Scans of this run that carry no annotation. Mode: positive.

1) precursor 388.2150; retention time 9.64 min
- 69.033 (12)
- 111.004 (10)
- 111.079 (11)
- 119.089 (20)
- 121.098 (11)
- 135.069 (13)
- 147.117 (15)
- 182.192 (12)
- 189.002 (14)
- 216.993 (32)
- 217.002 (100)
- 217.043 (15)
- 217.052 (16)
- 218.003 (26)
- 229.037 (13)
- 235.004 (30)
- 235.017 (30)
- 247.202 (11)
- 261.041 (42)
- 261.057 (10)
- 265.139 (10)
- 265.157 (27)
- 286.256 (11)
- 289.144 (13)
- 293.069 (10)
- 307.103 (11)
- 307.161 (10)
- 333.099 (15)
- 347.273 (20)
- 349.166 (18)
- 380.866 (13)

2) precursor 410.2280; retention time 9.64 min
- 95.048 (21)
- 109.105 (35)
- 110.107 (24)
- 117.070 (84)
- 117.078 (53)
- 119.083 (22)
- 137.066 (22)
- 172.998 (24)
- 181.108 (43)
- 194.117 (100)
- 197.092 (32)
- 197.119 (24)
- 214.922 (22)
- 215.188 (34)
- 233.124 (25)
- 237.131 (24)
- 237.140 (35)
- 241.162 (23)
- 251.158 (57)
- 255.135 (22)
- 256.917 (24)
- 271.150 (24)
- 271.222 (33)
- 279.097 (34)
- 279.140 (23)
- 286.210 (32)
- 301.150 (33)
- 312.112 (31)
- 312.163 (24)
- 317.309 (26)
- 318.240 (22)
- 327.203 (24)
- 334.214 (24)
- 369.174 (57)
- 392.197 (22)
- 392.389 (23)

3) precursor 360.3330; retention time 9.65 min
- 91.055 (56)
- 268.302 (100)
- 269.307 (9)

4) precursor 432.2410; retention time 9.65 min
- 95.089 (5)
- 109.104 (5)
- 113.976 (8)
- 165.973 (6)
- 167.119 (5)
- 201.129 (5)
- 203.070 (9)
- 215.975 (9)
- 267.209 (5)
- 274.020 (5)
- 297.115 (9)
- 300.143 (5)
- 302.143 (10)
- 305.226 (5)
- 306.150 (5)
- 311.295 (100)
- 311.325 (13)
- 342.279 (9)
- 346.114 (7)
- 369.371 (9)
- 384.193 (5)
- 401.170 (5)
- 402.732 (5)
- 404.115 (8)
- 415.299 (7)
- 424.934 (8)

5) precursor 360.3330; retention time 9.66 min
- 91.055 (79)
- 92.059 (5)
- 211.094 (5)
- 268.300 (100)
- 268.323 (6)
- 269.307 (8)
- 319.238 (4)

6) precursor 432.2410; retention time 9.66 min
- 57.073 (7)
- 98.979 (6)
- 184.965 (23)
- 190.089 (6)
- 195.120 (11)
- 203.143 (6)
- 211.117 (6)
- 214.934 (7)
- 219.135 (6)
- 223.099 (9)
- 230.160 (6)
- 249.809 (12)
- 254.202 (8)
- 264.155 (10)
- 271.203 (6)
- 291.134 (8)
- 291.184 (7)
- 294.186 (7)
- 302.172 (6)
- 307.166 (10)
- 311.299 (100)
- 311.379 (6)
- 312.299 (38)
- 315.190 (9)
- 335.226 (8)
- 373.165 (9)
- 391.275 (7)
- 391.323 (16)
- 397.086 (8)
- 401.189 (6)
- 415.077 (6)

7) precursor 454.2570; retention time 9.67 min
- 73.027 (48)
- 127.032 (41)
- 152.100 (41)
- 157.109 (50)
- 166.097 (66)
- 179.142 (43)
- 189.014 (41)
- 205.122 (41)
- 223.094 (48)
- 229.172 (68)
- 239.123 (52)
- 242.217 (100)
- 247.150 (41)
- 265.199 (41)
- 277.216 (48)
- 290.305 (41)
- 301.219 (48)
- 302.135 (48)
- 307.229 (43)
- 327.207 (43)
- 337.148 (52)
- 341.191 (70)
- 359.178 (48)
- 367.016 (45)
- 368.172 (45)
- 409.186 (45)
- 413.167 (41)
- 415.117 (43)
- 437.300 (45)

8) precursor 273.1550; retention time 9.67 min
- 157.101 (10)
- 185.097 (10)
- 198.143 (6)
- 202.089 (4)
- 212.149 (4)
- 212.162 (5)
- 225.129 (23)
- 240.155 (31)
- 241.163 (10)
- 244.128 (4)
- 255.178 (100)
- 255.197 (15)
- 256.175 (5)
- 273.154 (6)

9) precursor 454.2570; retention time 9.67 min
- 93.068 (52)
- 102.064 (29)
- 135.115 (29)
- 147.123 (73)
- 156.989 (42)
- 191.014 (100)
- 191.137 (29)
- 231.101 (46)
- 238.107 (39)
- 245.911 (32)
- 251.174 (30)
- 257.116 (32)
- 267.145 (35)
- 277.005 (29)
- 277.121 (29)
- 291.177 (36)
- 296.221 (35)
- 299.151 (45)
- 328.198 (29)
- 330.027 (35)
- 331.159 (81)
- 372.168 (29)
- 373.105 (29)
- 386.244 (33)
- 395.099 (35)
- 413.240 (48)
- 413.272 (36)
- 418.307 (33)
- 422.249 (36)
- 437.286 (33)

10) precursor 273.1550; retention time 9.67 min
- 74.934 (5)
- 102.090 (4)
- 106.085 (6)
- 115.057 (5)
- 119.086 (6)
- 160.071 (6)
- 203.115 (6)
- 212.145 (7)
- 212.154 (10)
- 225.127 (17)
- 227.182 (16)
- 228.176 (4)
- 231.117 (4)
- 237.169 (7)
- 240.147 (8)
- 240.157 (24)
- 243.131 (9)
- 255.175 (100)
- 256.179 (23)
- 256.264 (9)

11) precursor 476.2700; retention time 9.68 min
- 95.089 (73)
- 121.072 (81)
- 218.029 (52)
- 278.142 (54)
- 282.178 (58)
- 287.128 (96)
- 376.165 (65)
- 390.201 (50)
- 407.194 (60)
- 413.179 (54)
- 459.309 (100)

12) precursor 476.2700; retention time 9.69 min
- 100.117 (62)
- 140.073 (100)
- 275.209 (68)
- 312.810 (46)
- 348.087 (57)
- 394.196 (46)
- 417.296 (46)
- 419.374 (61)
- 472.693 (53)

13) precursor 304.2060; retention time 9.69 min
- 79.059 (10)
- 81.069 (4)
- 119.087 (8)
- 121.062 (8)
- 121.101 (6)
- 122.065 (9)
- 123.114 (5)
- 136.092 (6)
- 145.097 (6)
- 166.098 (6)
- 181.077 (9)
- 227.920 (5)
- 228.194 (7)
- 230.100 (6)
- 245.187 (22)
- 245.207 (9)
- 246.195 (100)
- 247.200 (15)
- 247.208 (9)
- 249.132 (8)
- 263.175 (7)
- 289.143 (8)
- 295.105 (5)
- 304.203 (6)

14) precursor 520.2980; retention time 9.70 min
- 218.982 (67)
- 315.194 (70)
- 364.879 (100)
- 434.264 (72)
- 449.160 (65)
- 477.081 (55)
- 477.819 (45)
- 495.297 (45)

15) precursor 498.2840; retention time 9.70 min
- 498.249 (1)
- 498.309 (100)

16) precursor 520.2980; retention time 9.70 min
- 520.322 (100)
- 520.420 (1)

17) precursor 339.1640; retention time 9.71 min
- 95.085 (4)
- 178.057 (4)
- 180.077 (4)
- 180.109 (5)
- 203.040 (6)
- 235.107 (10)
- 235.153 (4)
- 248.991 (4)
- 265.021 (7)
- 265.108 (6)
- 265.130 (6)
- 281.049 (100)
- 281.069 (16)
- 298.348 (4)
- 298.710 (5)

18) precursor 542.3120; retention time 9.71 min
- 133.086 (100)
- 218.891 (82)
- 327.837 (85)
- 359.195 (50)
- 519.997 (83)

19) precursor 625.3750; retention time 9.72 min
- 110.038 (18)
- 123.049 (15)
- 138.063 (32)
- 138.071 (26)
- 210.085 (83)
- 210.093 (36)
- 238.116 (24)
- 239.118 (40)
- 243.104 (18)
- 264.087 (37)
- 291.236 (15)
- 309.125 (18)
- 309.142 (43)
- 310.153 (18)
- 311.154 (21)
- 325.215 (100)
- 334.125 (20)
- 337.164 (43)
- 339.149 (17)
- 339.181 (49)
- 341.045 (15)
- 346.884 (21)
- 369.187 (17)
- 390.290 (15)
- 409.180 (15)
- 409.191 (22)
- 411.182 (15)
- 411.202 (21)
- 412.198 (18)
- 425.200 (15)
- 449.488 (22)
- 473.973 (18)
- 507.072 (15)
- 527.304 (21)
- 543.997 (18)
- 556.841 (16)

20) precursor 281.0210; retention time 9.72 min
- 69.073 (20)
- 80.060 (23)
- 81.077 (21)
- 83.088 (18)
- 95.092 (17)
- 97.065 (17)
- 98.069 (18)
- 109.070 (23)
- 117.074 (54)
- 119.093 (33)
- 121.072 (26)
- 134.094 (31)
- 151.032 (18)
- 163.057 (19)
- 172.082 (100)
- 173.127 (18)
- 179.067 (63)
- 181.087 (17)
- 186.127 (31)
- 187.058 (22)
- 192.976 (19)
- 196.113 (17)
- 200.108 (23)
- 202.057 (40)
- 203.052 (31)
- 210.121 (31)
- 226.125 (41)
- 226.155 (43)
- 239.171 (20)
- 249.993 (24)
- 252.180 (21)
- 253.186 (37)
- 266.182 (32)
- 266.192 (19)
- 267.122 (18)
- 267.178 (21)

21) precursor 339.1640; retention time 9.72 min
- 77.045 (5)
- 119.080 (4)
- 135.115 (5)
- 137.093 (4)
- 174.866 (6)
- 176.060 (5)
- 203.093 (5)
- 250.094 (5)
- 265.019 (6)
- 265.035 (4)
- 279.113 (5)
- 281.051 (100)
- 298.200 (5)
- 307.224 (5)

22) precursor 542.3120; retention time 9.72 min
- 542.335 (100)

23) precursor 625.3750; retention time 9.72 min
- 110.032 (16)
- 114.057 (15)
- 138.062 (14)
- 151.077 (16)
- 210.086 (100)
- 211.085 (15)
- 238.118 (17)
- 310.133 (18)
- 311.142 (33)
- 314.251 (14)
- 325.211 (57)
- 325.224 (21)
- 330.225 (38)
- 337.167 (23)
- 338.163 (23)
- 399.176 (18)
- 399.192 (19)
- 416.168 (14)
- 416.232 (16)
- 419.877 (22)
- 432.704 (19)
- 469.089 (15)
- 491.100 (14)
- 506.291 (27)
- 516.931 (14)
- 525.243 (15)
- 525.269 (16)
- 526.264 (20)
- 535.267 (21)
- 540.237 (23)
- 585.107 (17)
- 589.103 (17)
- 594.830 (17)
- 595.318 (17)
- 603.327 (15)
- 607.484 (20)

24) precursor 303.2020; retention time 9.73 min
- 121.066 (13)
- 245.190 (100)
- 246.194 (13)
- 285.223 (7)

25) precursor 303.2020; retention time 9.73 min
- 109.101 (4)
- 121.065 (14)
- 245.190 (100)
- 246.194 (13)
- 285.222 (9)

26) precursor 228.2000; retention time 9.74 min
- 57.038 (17)
- 57.068 (7)
- 57.076 (25)
- 69.075 (18)
- 71.052 (9)
- 71.089 (11)
- 74.059 (19)
- 74.066 (13)
- 79.055 (15)
- 79.061 (33)
- 83.086 (8)
- 85.105 (11)
- 88.073 (85)
- 88.081 (88)
- 93.988 (8)
- 95.088 (24)
- 97.069 (8)
- 100.956 (12)
- 101.941 (12)
- 102.091 (100)
- 102.104 (13)
- 104.078 (10)
- 108.086 (11)
- 111.116 (9)
- 116.104 (44)
- 121.104 (9)
- 125.093 (14)
- 130.120 (29)
- 131.123 (9)
- 136.063 (11)
- 136.126 (13)
- 140.949 (10)
- 147.091 (14)
- 158.156 (13)
- 186.118 (9)
- 213.063 (14)

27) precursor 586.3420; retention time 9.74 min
- 124.083 (73)
- 133.093 (73)
- 560.218 (58)
- 561.786 (100)

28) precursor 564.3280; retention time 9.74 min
- 135.074 (23)
- 139.910 (23)
- 155.090 (32)
- 163.148 (26)
- 177.109 (26)
- 236.133 (23)
- 245.068 (26)
- 264.133 (24)
- 280.076 (23)
- 305.241 (26)
- 327.132 (67)
- 343.204 (31)
- 353.103 (24)
- 359.252 (55)
- 386.175 (23)
- 387.116 (26)
- 389.829 (26)
- 402.141 (23)
- 404.244 (28)
- 413.203 (35)
- 421.083 (37)
- 431.136 (23)
- 432.266 (100)
- 433.217 (64)
- 441.799 (81)
- 441.974 (23)
- 442.830 (33)
- 470.246 (35)
- 476.312 (26)
- 482.357 (27)
- 516.276 (37)
- 529.355 (27)
- 543.961 (96)
- 550.350 (23)

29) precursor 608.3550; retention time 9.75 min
- 491.222 (51)
- 581.240 (100)
- 586.846 (73)

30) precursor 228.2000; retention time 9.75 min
- 55.056 (14)
- 69.071 (7)
- 71.092 (8)
- 74.058 (7)
- 74.063 (14)
- 81.071 (5)
- 88.076 (100)
- 93.073 (6)
- 100.110 (5)
- 100.956 (7)
- 102.091 (53)
- 116.102 (10)
- 116.107 (17)
- 117.934 (5)
- 130.121 (11)
- 130.128 (6)
- 144.140 (5)
- 155.085 (4)

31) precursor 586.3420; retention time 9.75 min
- 89.060 (49)
- 124.086 (81)
- 183.131 (64)
- 207.114 (47)
- 228.115 (47)
- 231.134 (45)
- 259.135 (47)
- 281.855 (64)
- 300.753 (49)
- 319.191 (45)
- 381.282 (49)
- 427.153 (49)
- 440.681 (49)
- 485.079 (100)
- 498.913 (57)
- 550.342 (45)
- 550.364 (45)
- 569.360 (49)
- 569.416 (45)

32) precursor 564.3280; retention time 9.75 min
- 87.048 (29)
- 109.099 (29)
- 126.129 (38)
- 160.075 (29)
- 164.144 (29)
- 173.132 (32)
- 177.117 (57)
- 200.144 (32)
- 206.082 (29)
- 209.078 (33)
- 237.143 (35)
- 257.116 (35)
- 288.122 (29)
- 310.018 (32)
- 318.861 (76)
- 323.200 (30)
- 326.175 (44)
- 337.173 (57)
- 338.133 (30)
- 343.192 (32)
- 349.712 (32)
- 349.965 (100)
- 355.099 (43)
- 382.213 (32)
- 441.798 (60)
- 452.049 (59)
- 463.217 (38)
- 467.116 (30)
- 484.785 (48)
- 525.019 (30)
- 547.781 (52)
- 548.368 (43)
- 560.540 (36)

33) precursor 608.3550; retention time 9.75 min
- 314.182 (95)
- 394.702 (68)
- 439.205 (91)
- 473.182 (100)
- 521.166 (77)
- 593.687 (82)
- 601.721 (80)

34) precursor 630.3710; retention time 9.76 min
- 73.063 (51)
- 131.072 (38)
- 133.078 (35)
- 152.073 (49)
- 177.092 (65)
- 185.089 (36)
- 199.117 (95)
- 237.071 (44)
- 255.118 (38)
- 272.993 (36)
- 276.859 (40)
- 300.157 (33)
- 310.068 (55)
- 317.050 (35)
- 319.226 (36)
- 323.193 (44)
- 325.115 (65)
- 331.202 (55)
- 352.238 (40)
- 355.255 (62)
- 432.209 (100)
- 446.137 (44)
- 455.048 (51)
- 459.132 (49)
- 486.240 (44)
- 486.420 (36)
- 495.017 (64)
- 500.936 (42)
- 516.661 (40)
- 527.293 (36)
- 549.242 (45)
- 574.239 (38)
- 590.225 (36)
- 601.821 (45)
- 604.278 (42)
- 607.856 (38)

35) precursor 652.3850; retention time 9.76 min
- 130.052 (39)
- 177.113 (37)
- 204.128 (47)
- 207.935 (35)
- 208.144 (51)
- 222.881 (35)
- 263.241 (35)
- 323.125 (35)
- 325.190 (39)
- 327.131 (98)
- 335.122 (43)
- 335.234 (90)
- 454.159 (51)
- 483.137 (51)
- 483.265 (43)
- 502.673 (35)
- 529.922 (55)
- 547.632 (53)
- 584.976 (35)
- 613.015 (35)
- 613.151 (100)
- 623.840 (47)
- 630.382 (49)
- 634.277 (51)
- 638.415 (47)
- 640.537 (37)

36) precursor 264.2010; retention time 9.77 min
- 81.070 (18)
- 83.081 (21)
- 98.064 (29)
- 105.067 (18)
- 107.084 (23)
- 120.999 (20)
- 123.119 (56)
- 126.091 (36)
- 130.999 (18)
- 135.120 (34)
- 136.926 (26)
- 136.933 (21)
- 138.087 (18)
- 152.100 (30)
- 154.078 (21)
- 163.148 (20)
- 166.123 (22)
- 167.042 (25)
- 170.106 (32)
- 179.912 (32)
- 180.178 (30)
- 182.063 (18)
- 192.177 (18)
- 204.083 (19)
- 207.109 (36)
- 208.165 (21)
- 221.119 (100)
- 221.136 (66)
- 222.099 (19)
- 222.122 (31)
- 231.103 (22)
- 235.142 (23)
- 248.146 (20)
- 249.071 (18)
- 249.149 (25)
- 262.222 (42)

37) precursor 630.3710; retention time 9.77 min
- 119.013 (66)
- 193.115 (43)
- 243.101 (87)
- 259.018 (38)
- 273.059 (72)
- 287.119 (51)
- 304.123 (100)
- 310.243 (100)
- 321.182 (60)
- 322.254 (57)
- 334.212 (49)
- 350.294 (40)
- 369.234 (57)
- 377.038 (43)
- 412.246 (45)
- 419.332 (51)
- 429.964 (38)
- 444.974 (47)
- 446.261 (40)
- 463.984 (62)
- 487.281 (43)
- 505.170 (57)
- 539.311 (43)
- 544.120 (45)
- 573.966 (64)
- 589.239 (38)
- 589.289 (38)
- 603.331 (38)
- 623.076 (51)

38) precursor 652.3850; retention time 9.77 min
- 121.029 (39)
- 124.080 (52)
- 133.084 (54)
- 156.878 (61)
- 183.105 (46)
- 185.002 (46)
- 339.123 (43)
- 371.169 (52)
- 399.171 (52)
- 407.222 (65)
- 429.106 (41)
- 433.849 (74)
- 436.309 (52)
- 439.025 (43)
- 446.028 (100)
- 483.289 (39)
- 495.318 (54)
- 522.007 (57)
- 561.277 (43)
- 561.351 (52)
- 571.265 (43)
- 585.212 (96)
- 595.333 (80)
- 630.905 (39)
- 635.413 (93)
- 639.851 (59)
- 643.347 (43)

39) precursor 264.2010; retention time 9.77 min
- 69.034 (26)
- 69.070 (27)
- 77.044 (26)
- 93.070 (54)
- 95.077 (24)
- 95.086 (26)
- 107.091 (21)
- 112.079 (22)
- 113.079 (23)
- 114.097 (33)
- 118.921 (42)
- 119.085 (23)
- 124.076 (22)
- 133.099 (23)
- 135.111 (43)
- 137.129 (26)
- 137.136 (25)
- 148.967 (22)
- 150.115 (25)
- 152.101 (26)
- 163.100 (51)
- 164.103 (23)
- 180.136 (27)
- 189.072 (26)
- 207.105 (54)
- 209.116 (24)
- 221.119 (57)
- 221.131 (50)
- 222.113 (22)
- 222.127 (100)
- 222.902 (26)
- 223.097 (31)
- 225.071 (31)
- 235.125 (33)
- 235.140 (55)
- 249.062 (41)

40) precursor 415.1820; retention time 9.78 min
- 151.039 (49)
- 164.085 (49)
- 186.957 (28)
- 196.001 (32)
- 206.062 (38)
- 211.084 (60)
- 225.109 (33)
- 272.166 (25)
- 274.931 (29)
- 281.102 (28)
- 306.150 (26)
- 325.215 (36)
- 329.127 (28)
- 332.864 (28)
- 334.846 (28)
- 341.172 (46)
- 357.147 (38)
- 369.124 (100)
- 374.206 (39)
- 374.258 (35)
- 375.237 (31)
- 375.259 (78)

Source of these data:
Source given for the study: cover crops
Preparation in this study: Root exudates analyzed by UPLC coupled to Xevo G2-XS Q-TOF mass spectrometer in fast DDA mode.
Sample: material: root exudate
Title: CoverCrop RootExudates LCMS/MS DDA
Keywords: cover crops
